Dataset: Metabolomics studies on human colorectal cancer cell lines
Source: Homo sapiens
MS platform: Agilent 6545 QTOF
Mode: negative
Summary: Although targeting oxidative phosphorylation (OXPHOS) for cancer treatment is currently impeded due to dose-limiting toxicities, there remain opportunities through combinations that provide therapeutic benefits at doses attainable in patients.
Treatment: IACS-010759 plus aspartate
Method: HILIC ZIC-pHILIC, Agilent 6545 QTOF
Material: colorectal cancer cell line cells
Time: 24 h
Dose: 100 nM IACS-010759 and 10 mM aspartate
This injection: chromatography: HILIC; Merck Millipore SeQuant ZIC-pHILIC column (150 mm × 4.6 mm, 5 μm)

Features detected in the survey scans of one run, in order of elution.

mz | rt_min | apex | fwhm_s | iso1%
94.005 | 2.54 | 2.0e3 | 10 | -
352.097 | 2.56 | 4.7e3 | 10 | -
807.990 | 2.57 | 2.9e3 | 76 | -
444.996 | 2.57 | 2.8e3 | 9 | -
251.030 | 2.57 | 2.5e3 | 29 | -
132.923 | 2.58 | 2.2e3 | 59 | -
430.973 | 2.58 | 2.0e3 | 19 | -
828.990 | 2.59 | 2.8e3 | 72 | -
120.053 | 2.60 | 4.1e3 | 15 | -
208.991 | 2.62 | 3.4e3 | 58 | -
105.017 | 2.62 | 3.0e3 | 52 | -
603.986 | 2.62 | 2.5e3 | 8 | -
209.009 | 2.62 | 2.0e3 | 37 | -
130.017 | 2.65 | 8.3e3 | 49 | -
207.995 | 2.65 | 2.8e3 | 48 | -
163.988 | 2.66 | 3.7e3 | 36 | -
416.111 | 2.66 | 3.4e3 | 7 | -
175.020 | 2.66 | 2.8e3 | 45 | -
281.002 | 2.66 | 2.3e3 | 23 | -
188.036 | 2.67 | 1.8e3 | 8 | -
498.953 | 2.70 | 6.6e3 | 51 | -
166.054 | 2.72 | 3.5e3 | 35 | -
129.021 | 2.74 | 2.9e3 | 40 | -
217.997 | 2.77 | 7.3e3 | 47 | -
218.015 | 2.77 | 3.6e3 | 43 | -
544.993 | 2.79 | 2.3e3 | 7 | -
560.899 | 2.80 | 5.5e3 | 17 | -
135.985 | 2.80 | 3.0e3 | 50 | -
218.993 | 2.83 | 8.0e3 | 49 | -
188.939 | 2.83 | 1.8e3 | 9 | -
693.971 | 2.84 | 1.9e3 | 62 | -
87.007 | 2.85 | 7.8e3 | 50 | -
131.028 | 2.85 | 5.4e3 | 49 | -
87.018 | 2.85 | 4.0e3 | 53 | -
219.011 | 2.86 | 4.2e3 | 45 | -
444.997 | 2.86 | 2.7e3 | 8 | -
251.000 | 2.86 | 2.1e3 | 13 | -
581.958 | 2.87 | 2.3e3 | 53 | -
165.000 | 2.88 | 3.1e3 | 26 | -
416.111 | 2.88 | 3.0e3 | 22 | -
164.984 | 2.89 | 5.9e3 | 58 | -
122.968 | 2.89 | 2.6e3 | 53 | -
141.924 | 2.89 | 2.2e3 | 67 | -
295.003 | 2.89 | 1.9e3 | 16 | -
469.945 | 2.91 | 3.1e3 | 62 | -
130.031 | 2.92 | 4.9e3 | 47 | -
471.967 | 2.92 | 4.4e3 | 11 | -
217.000 | 2.93 | 2.2e3 | 39 | -
175.003 | 2.93 | 1.9e3 | 38 | -
339.924 | 2.94 | 3.6e3 | 63 | -
603.987 | 2.94 | 2.7e3 | 16 | -
498.978 | 2.96 | 3.2e3 | 4 | -
120.053 | 2.97 | 4.0e3 | 10 | -
352.098 | 2.98 | 4.5e3 | 7 | 30
126.919 | 2.98 | 2.3e3 | 49 | -
544.990 | 3.00 | 2.6e3 | 6 | -
128.035 | 3.01 | 4.2e3 | 68 | -
94.005 | 3.01 | 2.0e3 | 25 | -
126.905 | 3.02 | 4.5e3 | 50 | -
115.921 | 3.02 | 2.3e3 | 56 | -
616.088 | 3.02 | 2.0e3 | 17 | -
938.004 | 3.03 | 3.2e3 | 76 | -
433.067 | 3.04 | 3.3e3 | 29 | -
188.035 | 3.04 | 2.8e3 | 14 | -
329.114 | 3.05 | 2.9e3 | 24 | -
433.091 | 3.05 | 1.8e3 | 26 | -
418.098 | 3.06 | 6.0e3 | 4 | -
560.901 | 3.06 | 5.8e3 | 3 | -
235.007 | 3.06 | 4.0e3 | 17 | -
208.023 | 3.06 | 2.7e3 | 21 | -
191.018 | 3.06 | 2.2e3 | 5 | -
149.994 | 3.06 | 1.8e3 | 7 | -
239.159 | 3.07 | 3.9e3 | 8 | -
811.531 | 3.07 | 3.7e3 | 20 | -
281.004 | 3.07 | 2.6e3 | 5 | -
373.103 | 3.07 | 2.2e3 | 11 | -
949.528 | 3.07 | 2.1e3 | 4 | -
856.507 | 3.07 | 1.9e3 | 14 | -
782.499 | 3.09 | 3.2e3 | 6 | 57
804.513 | 3.09 | 2.4e3 | 5 | -
977.559 | 3.09 | 2.3e3 | 5 | -
120.053 | 3.10 | 4.6e3 | 6 | -
776.495 | 3.10 | 4.0e3 | 6 | 53
902.601 | 3.10 | 3.8e3 | 11 | 66
796.534 | 3.11 | 4.4e3 | 13 | -
907.537 | 3.11 | 2.6e3 | 7 | 62
99.045 | 3.11 | 2.3e3 | 10 | -
810.526 | 3.12 | 7.3e3 | 20 | -
144.045 | 3.12 | 2.1e3 | 7 | -
784.510 | 3.12 | 1.9e3 | 18 | -
792.488 | 3.13 | 4.4e3 | 5 | -
858.521 | 3.13 | 4.3e3 | 26 | -
815.560 | 3.13 | 3.6e3 | 30 | -
394.997 | 3.13 | 3.5e3 | 45 | -
817.503 | 3.13 | 3.2e3 | 7 | -
562.899 | 3.14 | 2.6e3 | 11 | -
892.615 | 3.14 | 2.6e3 | 10 | -
871.614 | 3.14 | 1.9e3 | 6 | -
877.573 | 3.14 | 1.9e3 | 10 | -
891.628 | 3.15 | 2.8e3 | 6 | -
